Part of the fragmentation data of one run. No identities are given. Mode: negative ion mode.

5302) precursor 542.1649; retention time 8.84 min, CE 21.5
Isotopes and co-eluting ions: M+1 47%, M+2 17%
99.9244	86
115.9194	4
116.9270	7
156.9591	6
158.9743	12
159.8231	4
199.8504	72
200.8582	100
258.9007	10
383.1893	48
397.4893	4
418.1559	5
467.1194	5
483.1112	10

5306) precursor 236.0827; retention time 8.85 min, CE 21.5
52.0600	7
87.9240	9
91.9299	26
103.9188	36
112.9844	9
114.8523	7
146.9372	8
174.0088	23
176.0245	64
178.0402	100
190.9290	10
236.0828	23

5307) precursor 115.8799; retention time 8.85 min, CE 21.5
99.9243	100
115.8770	5

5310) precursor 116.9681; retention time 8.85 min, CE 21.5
99.9244	100
100.9244	14
116.9680	7

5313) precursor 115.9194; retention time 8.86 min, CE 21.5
99.9244	12
115.9194	100

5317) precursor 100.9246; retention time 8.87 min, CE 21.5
99.9244	20
100.9246	18
100.9321	100
100.9636	1

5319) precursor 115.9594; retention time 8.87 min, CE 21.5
99.9243	100
115.9598	6

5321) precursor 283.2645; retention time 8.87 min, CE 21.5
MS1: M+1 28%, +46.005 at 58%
239.8165	4
283.2643	100

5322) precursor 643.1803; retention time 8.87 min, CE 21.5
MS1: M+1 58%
100.9322	20
115.9193	39
158.9745	100

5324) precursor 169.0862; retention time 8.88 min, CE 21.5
71.0487	8
87.8926	6
97.0646	8
125.0594	13
125.0959	100
169.0862	40

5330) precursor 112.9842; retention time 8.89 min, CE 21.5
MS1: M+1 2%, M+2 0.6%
68.9942	100
112.9842	9

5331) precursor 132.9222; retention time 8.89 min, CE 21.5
100.9321	10
115.9193	100
116.9197	5
132.9222	20

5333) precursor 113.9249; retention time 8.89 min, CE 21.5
68.9942	13
69.9976	11
97.9298	14
113.9249	100

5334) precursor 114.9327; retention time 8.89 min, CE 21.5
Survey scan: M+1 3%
68.9942	6
97.9299	11
99.9243	84
114.9328	100

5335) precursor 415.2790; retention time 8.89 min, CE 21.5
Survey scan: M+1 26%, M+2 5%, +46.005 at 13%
147.0549	5
162.0256	3
163.0325	32
387.2840	16
415.2789	100

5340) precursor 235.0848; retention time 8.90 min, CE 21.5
66.9699	17
70.9311	100
86.9305	17
89.9241	20
90.9322	34
103.9189	36
106.9267	17
128.9841	40
145.0155	93
146.9587	68
178.0379	19
199.8480	22
225.0197	19

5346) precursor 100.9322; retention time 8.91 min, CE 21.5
99.9244	21
100.8981	1
100.9246	16
100.9321	100
100.9629	1

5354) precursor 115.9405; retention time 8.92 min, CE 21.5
70.7898	10
99.9244	100

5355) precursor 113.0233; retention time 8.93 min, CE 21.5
68.9943	100

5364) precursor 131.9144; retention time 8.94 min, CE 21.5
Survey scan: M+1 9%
99.9243	6
100.9322	6
115.9194	100

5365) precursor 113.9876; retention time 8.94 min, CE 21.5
68.9942	92
69.9976	86
97.9299	100
113.9877	18

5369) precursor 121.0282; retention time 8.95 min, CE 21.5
70.9119	14
70.9161	6
94.0286	3
102.0628	3
121.0282	100

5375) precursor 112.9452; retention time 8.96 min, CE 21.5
68.9942	100

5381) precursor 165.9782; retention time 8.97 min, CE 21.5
131.9873	1
134.0057	1
165.9781	100

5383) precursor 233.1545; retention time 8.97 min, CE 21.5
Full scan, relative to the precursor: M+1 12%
83.0486	1
88.8632	1
188.9416	1
233.1541	100

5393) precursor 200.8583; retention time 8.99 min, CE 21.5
99.9243	8
200.8583	100

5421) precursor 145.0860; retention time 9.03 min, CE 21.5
99.9242	7
100.9322	86
101.9323	10
115.9193	100
116.9195	10
116.9274	5

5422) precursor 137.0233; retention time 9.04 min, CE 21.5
93.0331	100
99.9243	20
137.0233	85

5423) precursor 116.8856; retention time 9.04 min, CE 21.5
71.0553	6
99.9243	100
100.9245	16

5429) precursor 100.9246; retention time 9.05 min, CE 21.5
99.9244	24
100.8976	1
100.9247	20
100.9322	100
100.9634	1

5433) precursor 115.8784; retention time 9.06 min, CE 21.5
99.9244	100
115.8771	6

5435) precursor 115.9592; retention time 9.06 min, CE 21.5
99.9243	100
115.9599	6

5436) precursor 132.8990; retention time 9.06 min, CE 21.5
100.9321	10
115.9194	100
132.8992	5

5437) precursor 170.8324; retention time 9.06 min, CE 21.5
127.0752	32
127.1119	5
170.8324	100

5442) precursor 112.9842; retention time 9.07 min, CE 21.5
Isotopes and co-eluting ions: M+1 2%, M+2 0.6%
68.9942	100
112.9842	10

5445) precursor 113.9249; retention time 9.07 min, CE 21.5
68.9943	16
69.9976	14
97.9298	12
113.9249	100

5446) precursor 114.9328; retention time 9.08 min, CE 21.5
68.9942	7
97.9299	12
99.9244	76
114.9328	100

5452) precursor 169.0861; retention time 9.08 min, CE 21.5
71.0487	8
97.0645	9
125.0595	11
125.0959	100
134.8639	5
135.9022	5
169.0859	35

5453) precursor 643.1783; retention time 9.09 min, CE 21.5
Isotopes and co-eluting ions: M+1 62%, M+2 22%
70.0307	6
70.0348	35
80.9051	4
100.9321	24
115.9195	49
158.9746	100
265.1749	5
339.1182	4
482.7599	4

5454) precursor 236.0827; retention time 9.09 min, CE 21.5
53.0566	11
87.9237	15
91.9298	19
103.9186	45
145.9293	27
147.8789	10
174.0083	29
176.0240	80
178.0400	100
183.0614	13
190.9274	17
200.8507	14
236.0846	19

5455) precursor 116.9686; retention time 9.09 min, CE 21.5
71.0564	5
99.9243	100
100.9245	17
116.9663	5

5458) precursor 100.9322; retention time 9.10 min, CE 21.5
99.9244	22
100.9247	20
100.9322	100
100.9648	1

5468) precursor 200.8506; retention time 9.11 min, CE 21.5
99.9243	100

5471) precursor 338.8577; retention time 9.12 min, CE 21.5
71.0511	5
71.0563	15
71.0602	5
71.0633	4
163.1124	15
164.8947	4
247.8186	9
248.8015	8
248.8257	100

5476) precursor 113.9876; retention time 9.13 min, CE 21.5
68.9943	100
69.9976	81
97.9299	61
113.9877	16

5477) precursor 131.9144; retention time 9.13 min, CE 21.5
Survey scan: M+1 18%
99.9244	7
100.9321	7
115.9194	100

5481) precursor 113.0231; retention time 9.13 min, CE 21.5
68.9942	100

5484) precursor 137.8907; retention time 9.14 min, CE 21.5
108.0203	20
114.8751	5
137.8904	100

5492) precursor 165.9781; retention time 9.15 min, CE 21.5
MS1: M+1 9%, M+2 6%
116.9275	1
134.0057	1
165.9781	100

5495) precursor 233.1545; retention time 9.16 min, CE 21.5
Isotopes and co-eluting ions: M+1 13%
61.9616	1
83.0487	1
111.0878	1
188.9415	2
233.1542	100

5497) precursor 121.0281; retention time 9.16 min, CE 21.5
68.8295	52
68.8337	31
97.2677	7
118.2228	3
121.0282	100

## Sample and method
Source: Solanum lycopersicum
Instrument: Thermo Q Exactive Plus Orbitrap
Preparation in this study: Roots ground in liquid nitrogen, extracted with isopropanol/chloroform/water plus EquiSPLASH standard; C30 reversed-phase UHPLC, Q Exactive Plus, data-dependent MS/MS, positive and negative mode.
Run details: strain: Moneymaker; method: C30 reversed phase, negative mode; treatment: control (no waterlogging); material: roots; extract: isopropanol/chloroform/methanol lipid extraction
Title: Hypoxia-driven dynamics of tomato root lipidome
